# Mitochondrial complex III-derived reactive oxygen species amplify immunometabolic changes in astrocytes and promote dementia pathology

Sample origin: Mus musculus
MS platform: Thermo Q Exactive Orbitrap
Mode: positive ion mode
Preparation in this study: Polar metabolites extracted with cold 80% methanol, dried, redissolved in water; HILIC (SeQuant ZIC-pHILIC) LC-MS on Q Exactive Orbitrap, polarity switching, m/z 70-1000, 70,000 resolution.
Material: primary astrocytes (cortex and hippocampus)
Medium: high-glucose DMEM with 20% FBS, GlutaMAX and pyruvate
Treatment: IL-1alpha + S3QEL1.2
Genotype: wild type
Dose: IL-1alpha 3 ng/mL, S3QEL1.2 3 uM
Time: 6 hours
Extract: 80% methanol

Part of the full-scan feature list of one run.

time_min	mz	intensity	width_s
10.85	270.148	1.0e5	7
10.85	141.066	9.9e4	28
10.85	204.123	9.2e4	12
10.85	173.021	9.0e4	13
10.85	185.092	8.6e4	20
10.85	195.036	7.6e4	10
10.85	173.092	7.3e4	10
10.85	144.102	7.2e4	23
10.85	112.050	6.7e4	11
10.85	111.074	6.6e4	16
10.85	151.061	6.2e4	29
10.85	127.050	5.6e4	16
10.85	151.086	5.1e4	29
10.85	240.142	4.8e4	10
10.85	181.108	4.5e4	10
10.85	167.089	4.2e4	8
10.87	323.144	2.4e5	11
10.87	319.150	1.6e5	4
10.87	418.192	1.5e5	13
10.87	234.097	1.0e5	12
10.87	309.110	9.8e4	10
10.87	167.081	7.7e4	25
10.87	217.060	4.8e4	10
10.89	106.055	3.0e5	6
10.89	453.087	9.7e4	7
10.91	267.022	7.1e4	10
10.91	289.004	6.5e4	12
10.91	387.051	6.1e4	7
10.93	448.117	2.9e5	6
10.93	195.003	2.7e5	13
10.93	343.075	2.6e5	8
10.93	255.043	2.0e5	7
10.93	360.086	2.0e5	7
10.93	381.079	1.8e5	6
10.93	475.083	1.7e5	8
10.93	470.100	1.4e5	5
10.93	188.040	1.4e5	14
10.93	128.032	1.3e5	8
10.93	277.038	1.3e5	7
10.93	261.144	1.3e5	12
10.93	229.067	1.2e5	16
10.93	362.101	1.1e5	10
10.93	191.040	1.1e5	8
10.93	276.000	9.9e4	11
10.93	231.064	8.9e4	8
10.93	294.040	8.4e4	11
10.93	568.184	8.0e4	6
10.93	178.058	8.0e4	12
10.93	312.177	7.9e4	12
10.93	263.073	7.5e4	4
10.93	345.126	7.4e4	7
10.93	296.070	7.2e4	8
10.93	788.614	6.8e4	7
10.93	353.020	6.7e4	5
10.93	241.154	6.3e4	22
10.93	284.171	6.0e4	12
10.93	295.113	6.0e4	10
10.93	127.086	5.7e4	36
10.93	177.123	5.6e4	8
10.95	106.053	4.0e5	6
10.95	274.088	3.9e5	7
10.95	338.104	3.4e5	6
10.95	233.061	3.3e5	8
10.95	105.042	3.1e5	19
10.95	157.074	3.0e5	14
10.95	185.032	2.7e5	7
10.95	218.150	2.5e5	11
10.95	107.047	2.2e5	12
10.95	113.071	2.1e5	10
10.95	294.061	2.1e5	7
10.95	306.061	2.0e5	6
10.95	114.055	1.8e5	24
10.95	184.027	1.6e5	6
10.95	244.092	1.3e5	12
10.95	250.051	1.3e5	5
10.95	151.047	9.7e4	5
10.95	106.056	9.2e4	8
10.95	276.166	7.6e4	8
10.95	133.097	7.1e4	12
10.95	448.166	6.2e4	8
10.95	276.047	5.9e4	5
10.95	82.048	5.9e4	26
10.95	311.123	5.5e4	7
10.95	213.093	3.5e4	6
10.97	250.093	4.0e5	11
10.97	164.092	3.8e5	7
10.97	340.027	3.8e5	6
10.97	252.107	3.2e5	20
10.97	234.077	3.2e5	8
10.97	349.117	2.6e5	19
10.97	146.165	2.3e5	14
10.97	378.115	1.7e5	10
10.97	177.100	1.5e5	12
10.97	160.060	1.4e5	12
10.97	106.086	9.9e4	8
10.97	115.086	9.3e4	11
10.97	89.060	8.4e4	26
10.97	200.103	8.4e4	10
10.97	272.171	7.5e4	12
10.97	206.102	6.9e4	10
10.97	158.092	6.9e4	5
10.97	256.092	6.1e4	6
10.97	731.604	6.1e4	10
10.97	142.086	5.8e4	7
10.99	421.110	4.0e5	8
10.99	298.096	3.8e5	8
10.99	263.049	3.6e5	12
10.99	241.129	3.4e5	10
10.99	106.046	2.8e5	10
10.99	290.084	1.5e5	11
10.99	425.044	1.5e5	17
10.99	179.092	1.1e5	35
10.99	443.093	1.0e5	6
10.99	150.058	9.1e4	10
10.99	416.127	8.9e4	6
10.99	703.574	8.7e4	7
10.99	244.165	8.1e4	8
10.99	548.170	7.1e4	11
10.99	166.107	6.6e4	13
10.99	438.107	5.8e4	5
10.99	215.114	5.4e4	5
11.01	409.061	6.9e4	6
11.01	171.095	6.2e4	19
11.03	86.096	1.7e5	28
11.03	304.031	1.3e5	10
11.03	158.165	1.2e5	14
11.03	284.032	9.7e4	10
11.03	165.077	8.5e4	7
11.03	326.013	8.3e4	7
11.03	207.078	7.5e4	19
11.03	195.122	5.8e4	10
11.03	264.013	5.2e4	8
11.05	222.029	3.9e5	12
11.05	202.180	3.7e5	398
11.05	199.144	3.5e5	16
11.05	154.044	3.3e5	412
11.05	348.070	3.2e5	13
11.05	359.168	2.4e5	8
11.05	311.084	2.3e5	7
11.05	215.571	1.5e5	5
11.05	184.045	1.5e5	12
11.05	352.111	1.5e5	8
11.05	381.150	1.3e5	7
11.05	184.038	9.3e4	11
11.05	165.113	8.8e4	13
11.05	308.579	7.7e4	6
11.05	287.589	7.4e4	6
11.05	138.068	7.1e4	14
11.05	237.196	6.9e4	13
11.05	335.579	6.4e4	8
11.05	265.111	6.2e4	16
11.05	71.073	5.6e4	18
11.07	487.098	1.4e5	8
11.07	469.656	1.4e5	6
11.07	339.142	1.4e5	10
11.07	210.100	1.3e5	12
11.07	220.081	9.6e4	11
11.07	377.150	7.8e4	12
11.09	367.158	4.0e5	10
11.09	347.155	1.9e5	13
11.09	391.283	1.9e5	421
11.09	367.170	1.8e5	8
11.09	531.136	1.8e5	7
11.09	297.588	1.6e5	7
11.09	542.656	9.7e4	6
11.09	165.047	4.5e4	16
11.09	270.064	3.9e4	7
11.11	84.064	2.2e5	135
11.11	91.783	1.7e5	8
11.11	389.345	1.7e5	397
11.11	572.186	1.2e5	5
11.11	462.119	9.8e4	6
11.11	169.133	7.6e4	14
11.11	155.010	3.7e4	17
11.13	166.026	2.8e5	18
11.13	535.121	1.9e5	8
11.13	399.074	1.1e5	11
11.13	440.132	1.0e5	7
11.15	696.202	3.3e5	8
11.15	140.011	1.8e5	17
11.15	307.090	1.3e5	12
11.15	531.665	9.9e4	5
11.15	115.095	9.1e4	14
11.15	199.180	7.7e4	20
11.15	164.070	4.7e4	30
11.15	402.163	4.0e4	8
11.15	127.050	4.0e4	17
11.17	184.089	3.4e5	12
11.17	514.142	3.1e5	20
11.17	98.984	3.0e5	13
11.17	433.113	2.1e5	13
11.17	493.152	2.0e5	11
11.17	176.139	1.6e5	12
11.17	674.222	1.3e5	8
11.17	97.040	1.1e5	7
11.19	252.107	3.5e5	6
11.19	166.051	3.2e5	83
11.19	146.081	3.1e5	6
11.19	441.175	2.8e5	10
11.19	184.057	2.6e5	18
